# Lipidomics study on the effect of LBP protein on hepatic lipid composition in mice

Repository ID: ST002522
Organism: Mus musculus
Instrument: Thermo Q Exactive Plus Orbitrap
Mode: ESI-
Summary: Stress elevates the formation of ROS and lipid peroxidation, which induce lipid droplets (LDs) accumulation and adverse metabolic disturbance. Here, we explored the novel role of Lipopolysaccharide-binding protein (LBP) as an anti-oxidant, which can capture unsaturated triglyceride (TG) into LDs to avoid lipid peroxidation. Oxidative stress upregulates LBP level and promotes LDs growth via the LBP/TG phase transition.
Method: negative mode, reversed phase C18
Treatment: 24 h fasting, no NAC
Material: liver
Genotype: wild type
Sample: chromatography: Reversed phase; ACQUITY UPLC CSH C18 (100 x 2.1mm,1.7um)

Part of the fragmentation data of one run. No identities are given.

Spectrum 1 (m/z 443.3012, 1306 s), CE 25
113.024|100; 125.918|77; 176.815|77; 186.181|64; 192.175|80; 416.892|92

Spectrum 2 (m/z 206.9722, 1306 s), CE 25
118.992|15; 121.028|6; 135.081|3; 162.982|100; 163.112|4; 206.973|45

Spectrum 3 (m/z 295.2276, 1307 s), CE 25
111.122|7; 115.919|12; 158.977|38; 164.927|8; 214.785|6; 295.227|100

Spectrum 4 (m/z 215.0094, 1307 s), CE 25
214.961|1; 214.970|1; 215.009|100; 215.048|1; 215.058|1; 215.127|1

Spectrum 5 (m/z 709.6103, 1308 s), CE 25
90.008|100; 123.150|95; 283.513|86

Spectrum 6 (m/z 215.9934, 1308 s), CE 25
144.008|2; 172.002|1; 215.993|100

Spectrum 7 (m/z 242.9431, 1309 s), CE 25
146.960|26; 174.955|100; 225.149|4

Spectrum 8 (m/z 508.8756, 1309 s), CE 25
174.956|42; 301.228|10; 304.914|100; 395.695|8

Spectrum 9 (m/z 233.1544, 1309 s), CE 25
93.936|2; 97.065|4; 100.925|2; 110.948|2; 116.920|4; 124.910|2; 159.065|9; 164.927|4; 176.943|3; 177.781|2; 188.942|7; 228.218|3; 233.154|100

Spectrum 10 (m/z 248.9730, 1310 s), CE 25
112.985|4; 154.973|1; 248.973|100

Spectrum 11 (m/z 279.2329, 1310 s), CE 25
168.055|2; 279.233|100

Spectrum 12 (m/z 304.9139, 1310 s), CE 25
146.960|15; 174.955|100; 301.215|7; 304.913|4

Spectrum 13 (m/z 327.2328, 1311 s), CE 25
283.241|100; 301.218|31; 322.043|30

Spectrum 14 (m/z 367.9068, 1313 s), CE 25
98.277|30; 107.808|36; 124.473|29; 174.486|29; 187.941|82; 231.931|100; 272.788|31; 275.395|27

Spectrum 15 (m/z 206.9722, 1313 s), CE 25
98.862|3; 118.992|14; 121.028|6; 162.982|100; 163.003|3; 163.076|4; 163.111|3; 206.973|52

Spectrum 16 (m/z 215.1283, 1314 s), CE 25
214.960|1; 215.009|100; 215.048|1; 215.057|1; 215.127|1

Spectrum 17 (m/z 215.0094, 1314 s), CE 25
214.961|1; 214.970|1; 215.009|100; 215.048|1; 215.058|1; 215.127|1

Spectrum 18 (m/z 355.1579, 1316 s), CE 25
78.670|23; 104.296|19; 110.624|25; 269.675|19; 355.156|100

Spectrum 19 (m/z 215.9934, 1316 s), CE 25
144.008|3; 157.863|1; 215.993|100

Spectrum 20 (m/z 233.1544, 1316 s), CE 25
97.065|6; 100.925|4; 116.920|3; 159.065|10; 164.926|3; 167.966|2; 176.941|3; 188.942|5; 189.056|2; 189.941|2; 233.154|100

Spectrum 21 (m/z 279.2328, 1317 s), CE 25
217.971|2; 279.232|100

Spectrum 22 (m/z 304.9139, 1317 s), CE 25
146.960|19; 174.955|100; 301.213|6; 304.915|4

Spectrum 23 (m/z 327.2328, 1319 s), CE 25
85.078|28; 110.936|31; 171.921|30; 204.802|31; 236.832|32; 283.243|80; 327.228|100

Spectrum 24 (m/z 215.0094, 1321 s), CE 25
214.961|1; 214.971|1; 215.009|100; 215.058|1; 215.127|1

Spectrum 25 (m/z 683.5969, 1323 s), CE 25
133.096|87; 213.882|100; 279.102|93; 566.598|100

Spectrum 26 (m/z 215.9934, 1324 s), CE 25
125.872|1; 144.008|1; 215.993|100

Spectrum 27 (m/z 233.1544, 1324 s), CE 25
97.065|4; 100.925|3; 116.920|3; 159.065|8; 164.927|5; 170.913|2; 176.941|3; 188.942|4; 189.054|2; 226.151|3; 233.154|100

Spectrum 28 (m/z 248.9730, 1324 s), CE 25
112.984|5; 154.973|1; 248.973|100

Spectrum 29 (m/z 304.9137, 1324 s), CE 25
146.960|16; 174.955|100; 301.206|3

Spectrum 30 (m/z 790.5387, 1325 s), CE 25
79.916|36; 228.225|68; 252.135|36; 283.266|62; 301.226|48; 308.747|40; 327.232|100; 394.879|38; 530.521|38; 542.903|34; 582.256|38; 772.533|40; 790.530|69

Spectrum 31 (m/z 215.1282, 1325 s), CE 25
214.960|1; 215.009|100; 215.048|1; 215.057|1; 215.128|1

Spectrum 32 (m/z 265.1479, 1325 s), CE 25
96.959|7; 265.148|100

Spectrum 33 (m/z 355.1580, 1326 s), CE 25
101.056|21; 116.927|26; 177.205|21; 187.896|22; 301.234|31; 355.157|100

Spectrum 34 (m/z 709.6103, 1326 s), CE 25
80.010|46; 121.073|50; 228.942|100; 301.219|72

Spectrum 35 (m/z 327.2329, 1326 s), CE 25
75.007|37; 91.139|25; 104.391|20; 106.299|20; 230.316|22; 283.243|51; 299.498|25; 327.229|100

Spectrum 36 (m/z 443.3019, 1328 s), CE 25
113.023|100; 301.233|67; 344.378|51; 393.657|52

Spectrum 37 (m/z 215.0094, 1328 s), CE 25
214.960|1; 215.009|100; 215.049|1; 215.058|1; 215.128|1

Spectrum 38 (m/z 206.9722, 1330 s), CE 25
118.992|11; 121.029|3; 162.892|3; 162.982|100; 163.004|4; 163.075|5; 163.111|4; 206.973|51

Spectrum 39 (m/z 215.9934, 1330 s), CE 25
144.008|2; 215.993|100

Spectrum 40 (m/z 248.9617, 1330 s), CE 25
112.984|100; 154.973|37

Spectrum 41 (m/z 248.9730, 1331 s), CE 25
112.984|4; 154.973|1; 180.911|1; 248.973|100

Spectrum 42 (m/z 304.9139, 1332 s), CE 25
146.960|17; 174.955|100

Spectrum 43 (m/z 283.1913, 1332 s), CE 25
75.078|13; 134.991|16; 142.093|15; 172.958|16; 218.820|16; 221.192|14; 245.129|15; 265.180|16; 283.194|100

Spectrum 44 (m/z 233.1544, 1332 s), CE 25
97.065|3; 110.941|3; 144.952|2; 145.922|2; 159.065|10; 164.927|5; 176.942|4; 188.942|5; 228.221|4; 228.243|4; 233.154|100

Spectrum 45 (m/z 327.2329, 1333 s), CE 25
93.941|26; 108.137|28; 153.939|30; 166.852|26; 168.052|27; 283.243|55; 302.944|27; 327.229|100

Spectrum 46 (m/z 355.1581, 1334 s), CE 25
116.928|34; 257.799|27; 301.235|37; 355.159|100

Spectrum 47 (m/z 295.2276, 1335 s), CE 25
115.920|13; 158.976|27; 164.926|14; 239.974|6; 295.228|100

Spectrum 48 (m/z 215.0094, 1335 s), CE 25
214.960|1; 215.009|100; 215.048|1; 215.057|1; 215.128|1

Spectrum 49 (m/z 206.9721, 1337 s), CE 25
118.992|15; 121.028|4; 162.982|100; 163.112|5; 179.033|3; 206.972|49

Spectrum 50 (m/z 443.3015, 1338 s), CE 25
97.919|47; 113.023|100; 283.165|49; 301.226|55

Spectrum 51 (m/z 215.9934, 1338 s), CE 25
144.008|2; 157.862|1; 215.993|100

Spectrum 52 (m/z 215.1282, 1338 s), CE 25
214.971|1; 215.009|100; 215.048|1; 215.058|1; 215.127|1

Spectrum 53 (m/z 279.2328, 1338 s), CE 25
250.917|3; 279.233|100

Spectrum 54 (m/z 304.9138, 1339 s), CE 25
146.960|16; 174.955|100; 304.913|5

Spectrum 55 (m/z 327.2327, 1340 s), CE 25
75.007|39; 210.837|30; 283.243|94; 301.235|79; 318.267|28; 327.228|100

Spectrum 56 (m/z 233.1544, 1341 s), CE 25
97.064|4; 100.925|5; 144.887|2; 149.982|2; 159.066|8; 164.926|6; 188.943|3; 233.154|100

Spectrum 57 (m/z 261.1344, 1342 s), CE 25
125.096|47; 151.188|16; 187.097|100; 217.123|23; 226.849|58; 261.137|61

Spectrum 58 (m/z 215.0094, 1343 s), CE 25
214.960|1; 215.009|100; 215.048|1; 215.057|1; 215.127|1

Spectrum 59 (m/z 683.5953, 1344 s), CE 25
78.669|62; 93.474|41; 128.456|50; 153.484|50; 196.239|57; 301.214|100; 505.342|47

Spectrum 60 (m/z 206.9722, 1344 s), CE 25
118.992|15; 121.029|3; 162.982|100; 163.003|4; 163.075|4; 163.111|3; 206.972|50
